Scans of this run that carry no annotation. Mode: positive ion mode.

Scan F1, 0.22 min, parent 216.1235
strong (>30%): 84.9600 130.9324 158.9279 176.9386 194.9492
medium (5-30%): 102.9707 112.9225 140.9174 148.9436 166.9536
weak (<5%): 85.9642 88.9529 96.9273 120.9810 131.0021 134.9250 143.9963 149.0115 159.9321 160.9254 162.9205 167.0248 196.9451 198.9405 212.9604

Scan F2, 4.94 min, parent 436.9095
strong (>30%): 186.0335 204.0434 249.8695
medium (5-30%): 122.0729 123.0808 124.0870 167.9455 205.0464 247.8694 248.8771 250.8750 251.8667 252.8727 263.8643 265.8636 267.8621 290.0151 292.0105 311.8354 313.8329 434.9132 436.9096

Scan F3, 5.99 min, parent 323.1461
strong (>30%): 209.1507 323.1460
medium (5-30%): 251.1223 321.2719
weak (<5%): 139.0721

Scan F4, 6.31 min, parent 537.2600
strong (>30%): 119.0859 123.0556 135.0793
medium (5-30%): 120.0900 129.0547
weak (<5%): 107.0834 124.0538 136.0807 281.1385 415.2047

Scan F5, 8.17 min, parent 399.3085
strong (>30%): 399.3078
medium (5-30%): 184.0739 264.2702
weak (<5%): 125.0001

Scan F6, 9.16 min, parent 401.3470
strong (>30%): 109.1008 184.0737 264.2686
medium (5-30%): 124.9999 250.2535 265.2715 354.3751
weak (<5%): 185.0758 236.2367

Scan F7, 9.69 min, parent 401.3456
strong (>30%): 184.0725 264.2686
medium (5-30%): 86.0970 124.9990 185.0735 250.2526 265.2723
weak (<5%): 115.9587 184.8898 236.2417

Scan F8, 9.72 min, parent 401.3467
strong (>30%): 184.0728 264.2681
medium (5-30%): 124.9995 250.2508 265.2735
weak (<5%): 86.0990 98.9837 115.9639 185.0776 236.2371 251.2561

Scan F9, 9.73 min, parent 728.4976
strong (>30%): 728.4963
medium (5-30%): 337.1085 447.2991
weak (<5%): 186.1243 233.1714

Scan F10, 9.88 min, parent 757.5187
strong (>30%): 184.0716 757.5194
weak (<5%): 117.0873 621.4186

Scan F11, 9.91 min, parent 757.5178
strong (>30%): 757.5185
medium (5-30%): 184.0746
weak (<5%): 186.1263 389.2557 447.3042 679.4611

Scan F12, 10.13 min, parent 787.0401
strong (>30%): 184.0732 787.0428
medium (5-30%): 185.0765 785.5334
weak (<5%): 605.5533

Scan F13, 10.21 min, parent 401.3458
strong (>30%): 184.0724 264.2698
medium (5-30%): 86.0961 125.0015 185.0794 236.2363 250.2517 265.2737
weak (<5%): 354.3746

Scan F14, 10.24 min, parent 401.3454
strong (>30%): 184.0739 264.2679
medium (5-30%): 124.9998 236.2328 250.2498 265.2708 399.3047
weak (<5%): 86.0956 185.0747 354.3750

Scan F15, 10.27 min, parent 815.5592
strong (>30%): 184.0736 815.5609
medium (5-30%): 208.0011
weak (<5%): 124.9995 175.1291 185.0790 233.1749 389.2523 447.2925

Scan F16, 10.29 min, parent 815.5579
strong (>30%): 184.0743 815.5605
medium (5-30%): 117.0914 337.1063
weak (<5%): 157.1020 184.0434 185.0774 389.2426 447.2954 505.3427 621.4196 622.4260 633.5825

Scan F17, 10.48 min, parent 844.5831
strong (>30%): 844.5795
medium (5-30%): 184.0713
weak (<5%): 175.1314 185.0660 190.9034 215.1473 233.1737 389.2483 447.2902 563.3713 679.4592

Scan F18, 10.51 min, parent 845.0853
strong (>30%): 845.0838
medium (5-30%): 184.0741 843.5720
weak (<5%): 186.1236 233.1777 389.2513 447.2995 505.3324 563.3735 564.3848 621.4144 738.5045 842.6543

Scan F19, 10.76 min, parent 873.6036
strong (>30%): 873.5987
weak (<5%): 157.1196 175.1326 190.8987 505.3340 563.3776 737.5147 795.5406

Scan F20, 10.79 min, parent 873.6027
strong (>30%): 873.6037
medium (5-30%): 679.4812
weak (<5%): 117.0903 505.3294 563.3795 853.5773

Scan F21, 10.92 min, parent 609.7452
strong (>30%): 609.7467
medium (5-30%): 438.2949 607.5326

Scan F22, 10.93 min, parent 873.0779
strong (>30%): 873.0785
weak (<5%): 190.9014 475.2825 707.4570 765.4976 766.5017

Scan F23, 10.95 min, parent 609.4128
strong (>30%): 609.4148
weak (<5%): 282.3196 525.3622 563.3866 607.5323

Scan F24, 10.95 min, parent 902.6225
strong (>30%): 902.6226
weak (<5%): 117.0929 175.1283 389.2495 563.3761 564.3794 679.4638

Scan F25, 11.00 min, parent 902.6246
strong (>30%): 902.6220
medium (5-30%): 505.3368
weak (<5%): 157.1196 447.2869 563.3736 621.4241 679.4627

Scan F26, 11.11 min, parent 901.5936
strong (>30%): 901.5983
weak (<5%): 417.2453 475.2870 591.3739 707.4515 879.6057

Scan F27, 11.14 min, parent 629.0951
strong (>30%): 629.0925
weak (<5%): 438.2830 447.2874 525.3528 563.3771

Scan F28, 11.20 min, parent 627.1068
strong (>30%): 624.0277
medium (5-30%): 117.0875 351.2299 380.7508 409.2678 447.2948 505.3466 624.3787

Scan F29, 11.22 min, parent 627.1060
strong (>30%): 447.2949 621.4203 624.0336
medium (5-30%): 409.2650 409.7636 505.3257 624.3879

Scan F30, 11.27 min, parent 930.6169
strong (>30%): 930.6179
medium (5-30%): 928.6379
weak (<5%): 417.2499 707.4572 708.4511 823.5298 881.5919

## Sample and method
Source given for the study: food metagenome
Instrument: maXis
Preparation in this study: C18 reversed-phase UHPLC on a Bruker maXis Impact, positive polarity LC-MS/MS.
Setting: food
Method: maXis Impact C18 RP-UHPLC positive mode
Material: Kelp noodles
Dataset: GFOP CMI workshop test data
